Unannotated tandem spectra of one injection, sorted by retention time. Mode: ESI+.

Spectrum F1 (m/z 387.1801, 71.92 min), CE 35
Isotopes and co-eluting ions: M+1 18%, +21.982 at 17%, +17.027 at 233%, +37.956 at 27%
Mass  rel. int.
110.940  42
118.936  109
126.994  127
145.059  74
190.997  51
203.015  59
221.140  58
233.207  172
244.991  92
249.046  46
263.101  854
265.190  349
280.999  1000
285.252  39
297.133  59
299.181  88
338.299  51
341.170  44
350.035  48
353.189  39
355.089  50
369.217  649

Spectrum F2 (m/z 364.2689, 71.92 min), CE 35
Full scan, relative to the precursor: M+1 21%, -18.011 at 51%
Mass  rel. int.
120.919  41
139.009  80
149.057  40
202.844  127
269.180  107
274.340  150
277.249  40
305.133  394
315.063  245
317.295  78
329.321  78
346.309  1000
347.131  173

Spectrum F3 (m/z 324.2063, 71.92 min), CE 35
Mass  rel. int.
212.020  26
268.180  1000

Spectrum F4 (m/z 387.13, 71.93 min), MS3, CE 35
Mass  rel. int.
119.129  286
126.861  662
136.868  278
144.916  214
173.071  113
203.122  149
214.636  70
221.065  363
233.076  253
247.199  120
263.132  938
265.045  492
281.006  1000
368.686  255

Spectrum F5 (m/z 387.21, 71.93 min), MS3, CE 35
Mass  rel. int.
119.047  144
121.233  49
144.941  42
173.366  55
203.189  74
232.919  187
244.958  167
262.992  694
265.187  442
281.003  1000
369.111  160

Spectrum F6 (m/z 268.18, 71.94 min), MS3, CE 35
Mass  rel. int.
212.098  1000
252.059  73

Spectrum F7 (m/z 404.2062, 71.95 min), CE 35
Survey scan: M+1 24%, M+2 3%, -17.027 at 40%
Mass  rel. int.
337.357  64
355.219  143
387.171  1000

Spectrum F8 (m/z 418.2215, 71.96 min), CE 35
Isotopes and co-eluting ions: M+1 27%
Mass  rel. int.
281.081  90
369.246  65
387.209  1000

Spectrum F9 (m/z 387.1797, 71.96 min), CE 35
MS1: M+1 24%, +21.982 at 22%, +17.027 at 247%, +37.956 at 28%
Mass  rel. int.
118.952  170
121.096  34
126.926  178
137.085  25
144.906  103
185.070  27
197.186  23
203.100  22
223.167  36
225.273  36
233.056  176
245.130  132
263.011  580
265.142  351
271.029  31
281.120  1000
282.953  34
298.234  32
299.317  51
323.357  29
326.220  22
369.280  328

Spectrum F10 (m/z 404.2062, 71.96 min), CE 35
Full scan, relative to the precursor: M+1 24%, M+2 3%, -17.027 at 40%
Mass  rel. int.
170.164  46
251.060  22
282.087  40
337.277  100
338.172  45
355.055  33
356.232  94
370.348  48
388.285  1000

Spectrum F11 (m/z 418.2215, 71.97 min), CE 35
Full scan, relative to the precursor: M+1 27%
Mass  rel. int.
370.372  50
387.137  86
388.134  1000

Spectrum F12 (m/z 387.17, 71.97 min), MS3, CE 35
Mass  rel. int.
119.135  83
126.821  102
145.024  47
157.064  20
233.073  256
245.019  156
263.067  706
265.128  261
281.100  1000
309.354  35
350.353  39
369.223  164

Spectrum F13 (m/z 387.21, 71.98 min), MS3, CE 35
Mass  rel. int.
110.899  22
119.008  105
126.927  333
144.809  127
157.131  38
172.743  50
215.007  66
233.052  219
245.002  73
262.891  825
265.305  391
280.544  106
281.160  1000
283.284  33
369.177  122

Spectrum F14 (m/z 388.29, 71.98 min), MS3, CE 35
Mass  rel. int.
112.933  142
119.078  629
126.968  122
127.897  93
164.802  143
169.822  125
177.523  93
187.314  117
192.054  133
216.149  81
234.183  40
244.814  288
262.964  302
263.848  250
281.342  357
282.012  1000
369.884  344

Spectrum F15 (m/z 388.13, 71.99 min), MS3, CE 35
Mass  rel. int.
127.041  651
137.105  112
138.049  70
145.982  300
203.261  148
234.040  150
245.187  88
246.061  282
262.968  149
264.001  408
265.175  566
266.219  144
281.124  412
282.176  1000
290.914  108
370.305  96

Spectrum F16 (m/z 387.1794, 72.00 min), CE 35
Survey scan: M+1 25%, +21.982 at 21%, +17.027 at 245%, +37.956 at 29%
Mass  rel. int.
118.979  181
126.906  100
136.905  36
144.961  108
203.203  33
232.985  163
244.972  70
263.022  468
265.099  208
267.027  26
273.715  33
281.123  1000
297.142  53
351.371  22
368.704  142
369.363  302
370.217  27
378.376  21

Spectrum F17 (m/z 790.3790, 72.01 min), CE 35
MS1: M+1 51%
Mass  rel. int.
269.296  389
543.599  384
749.012  1000

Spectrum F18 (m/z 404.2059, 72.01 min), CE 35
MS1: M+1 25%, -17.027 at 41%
Mass  rel. int.
338.354  52
370.346  33
388.067  1000

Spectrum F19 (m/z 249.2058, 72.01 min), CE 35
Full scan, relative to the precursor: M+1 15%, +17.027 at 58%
Mass  rel. int.
100.890  51
114.941  237
116.859  76
172.888  1000
174.921  54
231.193  79

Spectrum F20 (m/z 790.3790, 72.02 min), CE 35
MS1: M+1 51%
Mass  rel. int.
337.000  186
701.022  229
706.409  1000
710.464  205
747.164  571
755.238  504
773.755  683

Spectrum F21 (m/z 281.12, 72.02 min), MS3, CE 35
Mass  rel. int.
96.951  151
108.937  117
118.923  628
126.976  282
136.889  80
215.109  142
221.158  399
225.459  142
233.293  78
245.229  136
263.065  1000

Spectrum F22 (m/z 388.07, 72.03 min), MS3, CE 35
Mass  rel. int.
119.005  161
126.882  125
144.781  132
145.974  195
207.852  131
215.127  49
234.341  53
245.268  141
245.869  82
264.025  454
266.211  461
281.192  394
282.173  1000
326.149  156
331.638  56
369.099  115
370.326  441
382.538  49

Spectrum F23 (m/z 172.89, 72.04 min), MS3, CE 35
Mass  rel. int.
52.054  172
56.882  204
98.725  210
114.854  1000
116.955  528

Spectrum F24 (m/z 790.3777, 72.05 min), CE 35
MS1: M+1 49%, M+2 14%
Mass  rel. int.
404.477  677
499.787  376
515.937  403
735.079  1000
744.916  223
766.703  331
772.072  443

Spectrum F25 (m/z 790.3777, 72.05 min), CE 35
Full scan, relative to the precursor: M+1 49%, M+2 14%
Mass  rel. int.
345.222  569
409.142  623
744.169  433
773.088  1000

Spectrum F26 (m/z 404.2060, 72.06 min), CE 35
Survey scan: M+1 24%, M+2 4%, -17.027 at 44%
Mass  rel. int.
355.378  23
356.389  38
370.172  20
387.055  89
388.147  1000

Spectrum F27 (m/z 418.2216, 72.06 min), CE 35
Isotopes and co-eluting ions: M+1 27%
Mass  rel. int.
267.007  25
281.217  49
282.017  36
369.250  24
370.279  49
387.114  451
388.137  1000

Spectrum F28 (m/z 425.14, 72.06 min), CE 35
Mass  rel. int.
137.084  103
177.089  359
209.259  68
234.134  188
235.206  78
274.166  67
309.374  333
311.059  120
313.694  155
321.263  67
324.357  63
335.173  286
351.351  114
357.093  136
371.275  67
391.244  194
393.296  67
395.241  67
397.218  90
407.387  1000

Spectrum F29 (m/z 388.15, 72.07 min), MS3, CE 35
Mass  rel. int.
119.019  169
145.130  426
155.744  111
204.197  126
215.635  46
221.934  135
233.260  63
233.990  119
245.142  290
246.330  121
263.155  1000
264.099  809
265.242  156
266.226  207
281.193  524
281.995  680
369.371  208
370.144  141

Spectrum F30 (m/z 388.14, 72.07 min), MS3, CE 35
Mass  rel. int.
118.943  76
120.245  58
126.924  166
127.874  62
137.115  64
145.078  102
173.982  73
184.812  48
214.854  43
215.787  70
233.199  99
234.042  181
244.921  153
246.075  134
263.081  276
264.145  453
265.158  278
266.133  287
280.990  472
282.151  1000
284.313  177
370.274  153

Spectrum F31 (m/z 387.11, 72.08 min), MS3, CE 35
Mass  rel. int.
262.972  1000
369.274  509

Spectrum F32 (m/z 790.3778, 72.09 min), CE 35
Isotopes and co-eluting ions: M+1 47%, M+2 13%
Mass  rel. int.
304.680  308
530.551  260
596.623  554
752.948  1000
772.458  117

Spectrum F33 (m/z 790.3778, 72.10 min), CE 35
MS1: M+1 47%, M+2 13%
Mass  rel. int.
388.989  439
403.921  260
454.960  207
574.852  146
597.385  245
637.312  1000
637.994  474
641.054  438
693.529  356
751.951  633
773.531  238

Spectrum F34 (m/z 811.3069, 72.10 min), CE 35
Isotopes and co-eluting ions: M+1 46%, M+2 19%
Mass  rel. int.
683.379  1000

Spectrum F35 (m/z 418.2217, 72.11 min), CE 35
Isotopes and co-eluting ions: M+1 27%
Mass  rel. int.
267.172  40
281.217  28
282.146  32
370.286  80
387.047  150
388.173  1000

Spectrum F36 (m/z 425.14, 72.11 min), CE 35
Mass  rel. int.
223.907  354
227.167  180
244.896  517
295.234  427
305.189  822
335.071  155
339.209  333
352.860  555
374.307  467
379.191  402
384.425  515
406.953  1000

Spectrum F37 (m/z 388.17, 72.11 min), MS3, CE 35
Mass  rel. int.
119.155  27
126.923  110
145.050  56
146.162  31
157.974  26
173.976  30
185.296  20
202.893  68
215.706  33
224.158  20
232.994  183
233.853  49
245.895  139
248.312  166
263.107  215
264.125  421
266.283  118
281.020  736
282.180  1000
369.996  138

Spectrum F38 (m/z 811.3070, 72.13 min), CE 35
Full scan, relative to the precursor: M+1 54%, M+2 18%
Mass  rel. int.
333.107  588
409.302  333
425.476  185
512.094  430
703.715  453
775.411  1000
793.443  166

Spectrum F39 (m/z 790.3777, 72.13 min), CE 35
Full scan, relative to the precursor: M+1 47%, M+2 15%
Mass  rel. int.
451.512  827
461.077  1000
571.029  317
582.236  316
709.952  138
756.856  482

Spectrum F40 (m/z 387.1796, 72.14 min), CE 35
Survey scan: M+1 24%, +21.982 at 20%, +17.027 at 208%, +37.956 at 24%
Mass  rel. int.
119.013  96
126.919  182
128.129  418
137.080  109
145.016  173
211.092  42
223.284  42
245.282  102
245.939  43
262.882  545
264.113  96
265.003  152
266.203  305
281.093  347
282.132  1000
342.083  341
369.435  141
370.318  423

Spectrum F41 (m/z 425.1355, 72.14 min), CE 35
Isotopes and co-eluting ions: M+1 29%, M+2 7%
Mass  rel. int.
231.232  474
253.046  211
311.073  325
326.759  262
331.268  240
349.149  186
356.167  363
379.054  630
406.117  290
407.138  1000
408.194  379

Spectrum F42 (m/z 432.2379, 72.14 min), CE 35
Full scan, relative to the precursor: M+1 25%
Mass  rel. int.
263.069  21
267.066  43
281.035  96
369.213  74
387.123  1000
415.157  21

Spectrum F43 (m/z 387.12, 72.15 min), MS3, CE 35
Mass  rel. int.
118.879  54
126.906  102
202.703  49
214.456  104
215.071  86
233.065  341
244.970  230
247.068  33
263.088  599
265.119  264
281.155  1000
282.842  43
369.336  53

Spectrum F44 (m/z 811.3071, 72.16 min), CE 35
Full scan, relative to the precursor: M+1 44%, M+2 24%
Mass  rel. int.
291.130  412
407.467  268
425.217  803
500.279  1000
590.853  576
737.146  386
750.471  797
793.796  596

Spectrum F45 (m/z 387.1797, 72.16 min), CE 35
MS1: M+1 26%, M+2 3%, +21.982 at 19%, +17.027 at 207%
Mass  rel. int.
118.945  231
120.119  76
126.996  502
128.069  90
144.983  193
202.879  92
204.087  102
215.001  119
233.174  221
234.115  149
244.951  246
263.010  871
264.146  708
265.150  343
266.171  296
281.073  1000
282.130  770
287.746  52
327.922  98
369.409  52
370.296  390
370.951  68

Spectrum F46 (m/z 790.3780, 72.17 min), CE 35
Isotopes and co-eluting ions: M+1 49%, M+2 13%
Mass  rel. int.
404.016  180
493.415  879
552.026  1000
565.563  522
572.301  331
660.411  735
668.105  683
774.213  331

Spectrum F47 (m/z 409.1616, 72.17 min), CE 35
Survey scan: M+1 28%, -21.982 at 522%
Mass  rel. int.
143.022  167
162.183  57
229.176  218
245.100  98
260.137  87
280.269  112
289.099  1000
290.266  147
315.195  86
321.342  129
356.200  68
372.971  71
379.452  144
390.478  447
391.359  302

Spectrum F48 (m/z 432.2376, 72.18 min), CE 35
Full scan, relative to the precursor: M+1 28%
Mass  rel. int.
212.986  25
265.129  28
267.143  39
281.154  98
369.236  70
387.188  1000

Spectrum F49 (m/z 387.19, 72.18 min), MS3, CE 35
Mass  rel. int.
119.006  94
127.343  87
137.061  136
144.992  40
146.845  32
157.242  42
187.070  26
213.204  35
214.044  35
232.898  249
244.820  184
247.213  51
262.331  284
263.144  448
265.053  654
281.020  1000

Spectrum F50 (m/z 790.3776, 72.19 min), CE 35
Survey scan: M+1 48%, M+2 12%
Mass  rel. int.
409.940  270
488.510  301
575.687  133
611.947  572
621.253  147
661.214  146
694.189  1000
704.270  174
719.903  154
733.238  291
756.035  972
775.411  150

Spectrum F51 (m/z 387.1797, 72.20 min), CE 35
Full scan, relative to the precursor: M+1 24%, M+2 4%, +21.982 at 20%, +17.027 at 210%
Mass  rel. int.
118.905  112
126.953  212
127.858  135
145.191  81
215.838  67
232.928  214
233.915  179
245.103  143
246.096  60
262.892  588
264.022  584
265.069  246
266.152  242
278.914  112
281.100  973
282.167  1000
303.682  86
352.119  60
352.942  81
369.008  176
370.233  505
371.214  206

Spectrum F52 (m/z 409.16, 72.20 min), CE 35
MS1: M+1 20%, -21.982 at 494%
Mass  rel. int.
244.956  60
279.161  47
288.899  582
290.292  258
329.746  376
332.363  66
333.296  60
349.362  247
379.267  373
390.263  180
391.258  1000

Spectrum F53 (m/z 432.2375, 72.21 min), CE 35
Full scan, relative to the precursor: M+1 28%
Mass  rel. int.
267.079  36
281.053  53
369.187  43
387.226  1000

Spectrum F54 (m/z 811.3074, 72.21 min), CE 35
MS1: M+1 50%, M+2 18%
Mass  rel. int.
419.257  1000
585.263  252
639.913  362
685.941  252
692.281  201
721.234  268
738.576  345
767.298  783
770.359  531
776.070  445
777.039  239

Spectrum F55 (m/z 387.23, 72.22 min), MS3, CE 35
Mass  rel. int.
119.090  70
126.852  128
144.939  50
167.030  27
214.379  51
233.020  309
245.018  59
263.055  542
265.191  176
267.043  68
281.019  1000
283.129  33
369.106  59

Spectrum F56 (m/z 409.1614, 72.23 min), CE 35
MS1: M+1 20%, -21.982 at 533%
Mass  rel. int.
129.120  53
145.091  60
148.114  176
193.191  27
195.807  217
208.098  81
210.841  63
236.899  218
259.011  71
266.308  97
289.250  1000
290.206  67
315.674  69
364.659  103
368.135  45
372.937  60
377.255  139
391.090  343

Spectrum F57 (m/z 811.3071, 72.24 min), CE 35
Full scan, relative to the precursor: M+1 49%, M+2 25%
Mass  rel. int.
424.916  327
606.290  290
719.322  1000

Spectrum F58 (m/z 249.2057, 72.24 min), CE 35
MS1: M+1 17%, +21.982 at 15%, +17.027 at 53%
Mass  rel. int.
114.867  263
116.932  89
133.042  31
172.946  1000
174.997  36
193.053  30
231.078  137

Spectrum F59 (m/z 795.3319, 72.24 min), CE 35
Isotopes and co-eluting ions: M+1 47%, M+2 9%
Mass  rel. int.
316.722  50
409.235  1000
421.408  54
476.921  69
561.347  139
665.525  39
675.160  100
707.300  30
735.059  26
740.088  70
749.391  34
776.249  46
777.562  124
778.211  45
786.501  225

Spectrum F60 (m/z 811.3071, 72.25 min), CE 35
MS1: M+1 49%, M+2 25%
Mass  rel. int.
366.201  421
633.643  101
659.263  77
794.749  1000
802.547  687

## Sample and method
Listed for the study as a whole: food metagenome, blank sample
MS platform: LTQ-FT (Thermo Fisher Scientific)
Sample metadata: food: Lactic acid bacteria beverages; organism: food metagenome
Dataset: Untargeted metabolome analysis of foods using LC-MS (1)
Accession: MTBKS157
